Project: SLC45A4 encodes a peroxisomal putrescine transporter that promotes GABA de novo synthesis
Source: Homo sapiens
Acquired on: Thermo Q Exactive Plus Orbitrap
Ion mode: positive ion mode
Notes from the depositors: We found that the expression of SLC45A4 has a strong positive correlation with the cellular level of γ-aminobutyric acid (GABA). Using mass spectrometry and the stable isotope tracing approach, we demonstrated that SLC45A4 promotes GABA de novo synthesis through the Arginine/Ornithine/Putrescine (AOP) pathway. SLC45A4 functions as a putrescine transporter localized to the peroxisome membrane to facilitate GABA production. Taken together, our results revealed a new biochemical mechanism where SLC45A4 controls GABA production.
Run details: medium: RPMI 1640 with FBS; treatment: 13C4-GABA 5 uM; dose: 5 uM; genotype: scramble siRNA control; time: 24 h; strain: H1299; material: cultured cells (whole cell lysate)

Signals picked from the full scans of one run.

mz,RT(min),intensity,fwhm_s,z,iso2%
546.058,8.79,5.7e4,5,-,-
464.136,8.79,5.6e4,5,-,-
703.059,8.79,3.4e4,3,-,-
287.054,8.80,2.3e5,8,1,-
149.057,8.80,2.2e5,6,-,-
268.060,8.80,1.8e5,9,-,-
186.016,8.80,1.4e5,4,-,-
687.095,8.80,1.1e5,4,-,-
186.007,8.80,6.8e4,7,-,-
356.045,8.80,5.6e4,6,-,-
210.183,8.80,5.4e4,5,-,-
226.037,8.80,4.6e4,6,-,-
351.033,8.80,4.5e4,4,-,-
295.113,8.80,3.3e4,2,-,-
454.967,8.80,3.2e4,5,-,-
171.076,8.80,1.2e5,7,-,-
131.034,8.80,9.1e4,6,-,-
175.001,8.80,7.4e4,60,-,-
175.119,8.80,7.1e4,16,-,-
349.117,8.80,4.7e4,10,-,-
260.145,8.81,5.9e4,5,-,-
264.001,8.81,3.6e4,6,-,-
173.128,8.81,3.6e4,284,-,-
157.049,8.81,3.3e4,3,-,-
365.105,8.81,7.1e4,9,-,-
89.079,8.81,5.3e4,659,-,-
133.097,8.81,3.4e4,5,-,-
140.107,8.81,3.3e4,800,-,-
258.110,8.82,1.8e5,9,-,-
85.029,8.82,5.9e4,7,-,-
85.042,8.82,3.6e4,26,-,-
152.031,8.82,3.5e4,4,-,-
700.071,8.82,3.5e4,4,-,-
124.112,8.82,3.2e4,111,-,-
239.665,8.83,8.6e4,39,-,-
211.012,8.83,7.3e4,18,-,-
188.091,8.83,4.2e4,326,-,-
508.100,8.83,4.0e4,7,-,-
125.107,8.83,3.8e4,62,-,-
117.066,8.83,1.1e5,8,-,-
168.154,8.83,8.9e4,11,-,-
678.089,8.84,6.9e4,5,-,-
477.113,8.84,1.1e5,5,-,-
176.103,8.84,4.2e4,9,-,-
662.112,8.84,3.7e4,4,-,-
139.123,8.85,1.3e5,93,-,-
537.055,8.85,7.2e4,7,-,-
499.094,8.85,5.9e4,5,-,-
344.227,8.85,3.3e4,58,-,-
350.216,8.85,3.2e4,8,-,-
531.037,8.85,8.0e4,7,-,-
92.071,8.85,7.2e4,154,-,-
838.119,8.85,3.8e4,4,-,-
91.052,8.85,3.8e4,131,-,-
257.099,8.85,3.5e4,26,-,-
515.073,8.86,2.5e5,8,1,-
247.166,8.86,1.6e5,172,-,-
675.102,8.86,1.2e5,8,-,-
449.336,8.86,5.1e4,108,-,-
148.096,8.86,4.8e4,17,-,-
638.160,8.87,4.8e4,6,-,-
290.198,8.87,3.3e4,3,-,-
366.143,8.87,2.3e5,7,-,-
195.624,8.87,7.4e4,15,-,-
328.056,8.87,6.9e4,7,-,-
259.038,8.87,4.5e4,9,-,-
332.031,8.87,4.5e4,6,-,-
389.222,8.87,3.2e4,3,-,-
179.048,8.88,1.1e5,7,-,-
260.070,8.88,4.6e4,6,-,-
233.059,8.88,4.5e4,6,-,-
189.018,8.88,3.6e4,41,-,-
310.095,8.88,2.8e5,8,1,-
332.068,8.88,1.7e5,8,-,-
478.323,8.88,1.3e5,16,-,-
316.057,8.88,1.1e5,7,-,-
311.090,8.88,1.1e5,6,-,-
162.008,8.88,9.2e4,9,-,-
288.064,8.88,6.0e4,6,-,-
276.064,8.88,5.0e4,7,-,-
361.078,8.88,4.4e4,9,-,-
129.066,8.88,4.1e4,16,-,-
351.132,8.88,3.9e4,6,-,-
151.011,8.88,3.6e4,12,-,-
355.091,8.88,3.2e4,10,-,-
653.120,8.89,2.7e5,7,1,-
406.058,8.89,2.6e5,10,1,-
177.033,8.89,2.3e5,8,-,-
339.096,8.89,1.2e5,10,-,-
322.070,8.89,8.9e4,12,-,-
339.133,8.89,8.2e4,6,-,-
304.059,8.89,5.9e4,7,-,-
347.041,8.89,4.6e4,11,-,-
300.062,8.89,4.2e4,5,-,-
164.007,8.89,3.8e4,11,-,-
123.085,8.89,3.7e4,37,-,-
313.058,8.89,3.6e4,5,-,-
233.914,8.89,3.2e4,5,-,-
637.157,8.89,2.3e5,6,-,-
390.227,8.89,1.8e5,14,-,-
289.048,8.89,8.2e4,8,-,-
387.064,8.89,7.3e4,9,-,-
630.185,8.89,4.2e4,5,-,-
659.139,8.90,7.4e4,7,-,-
390.081,8.90,6.8e4,10,-,-
668.132,8.90,4.4e4,6,-,-
293.090,8.90,3.7e4,5,-,-
114.066,8.90,3.3e4,438,-,-
199.039,8.91,2.2e5,61,-,-
149.013,8.91,9.0e4,11,-,-
133.133,8.91,7.3e4,221,-,-
86.097,8.91,7.1e4,143,-,-
277.048,8.91,6.5e4,9,-,-
340.080,8.91,6.4e4,15,-,-
697.085,8.91,5.9e4,9,-,-
280.175,8.91,5.9e4,22,-,-
479.326,8.91,3.6e4,14,-,-
617.171,8.91,3.4e4,4,-,-
180.159,8.91,3.1e4,5,-,-
406.201,8.91,5.7e4,14,-,-
428.040,8.91,5.1e4,14,-,-
361.047,8.91,3.4e4,11,-,-
274.048,8.91,3.2e4,6,-,-
386.277,8.92,1.5e5,15,-,-
356.075,8.92,4.8e4,13,-,-
369.004,8.92,3.4e4,9,-,-
218.033,8.92,2.4e5,57,-,-
407.207,8.92,1.5e5,13,-,-
409.046,8.92,9.6e4,12,-,-
385.272,8.92,6.2e4,15,-,-
265.177,8.92,3.7e4,63,-,-
485.032,8.92,3.1e4,6,-,-
479.075,8.94,4.1e4,8,-,-
368.019,8.95,1.4e5,14,-,-
444.004,8.95,4.5e4,15,-,-
374.036,8.95,9.0e4,16,-,-
526.008,8.95,3.9e4,15,-,-
353.058,8.95,3.8e4,13,-,-
149.060,8.96,1.0e5,8,-,-
450.022,8.97,9.1e4,16,-,-
249.985,8.97,3.2e4,13,-,-
116.034,8.97,3.8e4,13,-,-
88.040,8.98,6.8e4,16,-,-
135.048,9.02,4.4e4,14,-,-
213.018,9.02,5.7e4,18,-,-
232.012,9.03,5.4e4,20,-,-
147.162,9.05,5.5e4,64,-,-
254.044,9.06,3.7e4,21,-,-
178.008,9.08,8.7e4,22,-,-
275.976,9.08,5.4e4,27,-,-
253.994,9.10,8.1e4,23,-,-
141.005,9.13,1.8e5,66,-,-
281.029,9.13,4.4e4,30,-,-
177.007,9.14,8.1e4,33,-,-
183.032,9.14,3.9e4,70,-,-
239.018,9.15,4.3e4,25,-,-
198.989,9.17,1.4e5,40,-,-
280.953,9.17,5.3e4,32,-,-
112.979,9.17,3.6e4,71,-,-
206.027,9.17,1.3e5,34,-,-
260.044,9.17,1.0e5,56,-,-
237.978,9.17,3.7e4,27,-,-
273.167,9.17,3.2e4,42,-,-
223.058,9.19,4.6e4,66,-,-
181.981,9.19,3.7e4,30,-,-
116.986,9.19,4.8e4,33,-,-
173.078,9.19,3.7e4,29,-,-
143.995,9.20,9.4e4,64,-,-
219.017,9.20,4.6e4,50,-,-
480.978,9.20,3.5e4,21,-,-
339.017,9.20,9.9e4,24,-,-
297.007,9.20,6.3e4,22,-,-
185.021,9.21,2.2e5,73,-,-
322.005,9.21,3.2e4,17,-,-
158.996,9.22,1.7e5,58,-,-
404.992,9.22,6.9e4,20,-,-
364.016,9.22,4.1e4,25,-,-
339.970,9.22,3.7e4,25,-,-
154.005,9.22,6.9e4,69,-,-
97.992,9.22,4.2e4,62,-,-
297.990,9.23,2.3e5,27,1,-
255.980,9.23,9.5e4,27,-,-
170.165,9.23,7.3e4,32,-,-
139.018,9.23,4.8e4,67,-,-
420.970,9.24,2.3e5,24,1,-
299.970,9.24,9.8e4,23,-,-
496.956,9.24,8.5e4,20,-,-
183.024,9.24,7.6e4,71,-,-
502.973,9.24,6.7e4,21,-,-
204.015,9.24,6.5e4,59,-,-
256.964,9.24,4.4e4,21,-,-
240.999,9.24,3.9e4,30,-,-
213.970,9.24,3.7e4,28,-,-
242.052,9.24,1.1e5,59,-,-
379.993,9.24,1.1e5,23,-,-
322.989,9.25,6.9e4,23,-,-
340.996,9.25,5.8e4,25,-,-
296.956,9.27,4.1e4,24,-,-
378.959,9.30,5.4e4,20,-,-
177.050,9.32,5.7e4,7,-,-
